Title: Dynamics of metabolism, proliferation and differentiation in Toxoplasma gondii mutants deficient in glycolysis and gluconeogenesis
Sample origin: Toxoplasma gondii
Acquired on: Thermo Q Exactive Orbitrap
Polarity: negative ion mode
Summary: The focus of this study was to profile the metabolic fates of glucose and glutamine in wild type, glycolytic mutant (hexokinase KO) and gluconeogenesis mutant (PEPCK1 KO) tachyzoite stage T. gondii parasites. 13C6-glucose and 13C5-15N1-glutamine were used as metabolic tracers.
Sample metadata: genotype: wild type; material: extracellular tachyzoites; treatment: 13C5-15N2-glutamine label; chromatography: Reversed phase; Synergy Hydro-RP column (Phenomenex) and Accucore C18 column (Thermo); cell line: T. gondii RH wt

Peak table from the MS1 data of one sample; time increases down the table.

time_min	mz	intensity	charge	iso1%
16.40	328.980	4.0e4	-	-
16.40	571.313	3.8e4	-	-
16.40	903.523	3.8e4	-	-
16.40	393.172	3.4e4	-	-
16.40	614.347	5.0e4	-	-
16.40	163.839	4.4e4	-	-
16.41	446.209	4.1e4	-	-
16.41	243.160	3.7e4	-	-
16.41	383.353	3.5e4	-	-
16.42	379.156	2.3e5	-	-
16.42	101.980	3.7e4	-	-
16.43	193.035	3.9e4	-	-
16.43	616.327	6.4e4	-	-
16.43	340.204	3.8e4	-	-
16.43	311.109	3.7e4	-	-
16.43	912.570	3.4e4	-	-
16.44	437.115	3.5e4	-	-
16.44	496.269	4.8e4	-	-
16.44	913.581	4.5e4	-	-
16.44	369.128	1.7e5	-	-
16.44	702.562	3.6e4	-	-
16.44	303.121	3.5e4	-	-
16.45	600.325	4.5e4	-	-
16.45	581.435	3.5e4	-	-
16.45	626.140	4.3e4	-	-
16.45	179.034	3.7e4	-	-
16.45	428.242	3.5e4	-	-
16.46	144.044	4.0e4	-	-
16.46	671.467	3.6e4	-	-
16.46	132.922	3.5e4	-	-
16.47	314.168	6.3e4	-	-
16.47	168.988	4.9e4	-	-
16.47	943.510	4.3e4	-	-
16.47	810.528	3.9e4	-	-
16.47	105.959	3.3e5	-	-
16.47	212.999	7.5e4	-	-
16.47	455.295	5.6e4	-	-
16.47	277.943	4.8e4	-	-
16.47	789.550	4.6e4	-	-
16.47	601.310	3.9e4	-	-
16.47	111.019	3.7e4	-	-
16.48	454.166	6.6e4	-	-
16.48	179.055	4.8e4	-	-
16.49	354.204	5.3e4	-	-
16.49	630.961	4.0e4	-	-
16.50	132.922	5.4e4	-	-
16.50	809.519	3.7e4	-	-
16.50	486.156	3.6e4	-	-
16.50	437.115	3.5e4	-	-
16.50	624.324	7.3e4	-	-
16.50	692.621	6.8e4	-	-
16.50	157.011	3.5e4	-	-
16.51	229.181	8.7e4	-	-
16.51	241.144	4.0e4	-	-
16.51	221.842	3.9e4	-	-
16.51	895.949	3.6e4	-	-
16.51	370.131	3.4e4	-	-
16.51	353.201	2.7e5	-	-
16.51	139.006	2.3e5	-	-
16.51	456.237	7.2e4	-	-
16.51	256.822	3.4e4	-	-
16.52	547.286	5.5e4	-	-
16.52	494.296	4.2e4	-	-
16.52	154.990	3.6e4	-	-
16.52	140.034	3.4e4	-	-
16.52	130.086	3.6e4	-	-
16.52	313.047	3.4e4	-	-
16.52	585.293	6.4e4	-	-
16.52	345.244	4.7e4	-	-
16.52	243.160	4.1e4	-	-
16.52	139.075	4.0e4	-	-
16.53	623.321	1.8e5	-	-
16.53	396.218	4.5e4	-	-
16.53	292.164	4.0e4	-	-
16.54	537.257	3.6e4	-	-
16.54	433.162	3.5e4	-	-
16.54	351.158	3.4e4	-	-
16.54	418.300	3.5e4	-	-
16.55	291.160	1.9e5	-	-
16.55	281.249	4.9e4	-	-
16.55	717.463	5.7e4	-	-
16.55	141.055	4.6e4	-	-
16.55	446.209	3.9e4	-	-
16.55	594.213	3.4e4	-	-
16.56	480.298	7.9e4	-	-
16.56	683.277	7.0e4	-	-
16.56	538.251	5.0e4	-	-
16.56	121.003	4.7e4	-	-
16.56	838.546	4.2e4	-	-
16.56	734.507	3.9e4	-	-
16.56	183.102	3.7e4	-	-
16.56	371.124	7.1e4	-	-
16.56	248.856	4.3e4	-	-
16.56	241.108	4.0e4	-	-
16.56	230.986	3.4e4	-	-
16.56	297.244	3.0e5	-	-
16.56	418.167	8.1e4	-	-
16.56	221.842	4.3e4	-	-
16.56	865.576	4.3e4	-	-
16.56	311.109	3.7e4	-	-
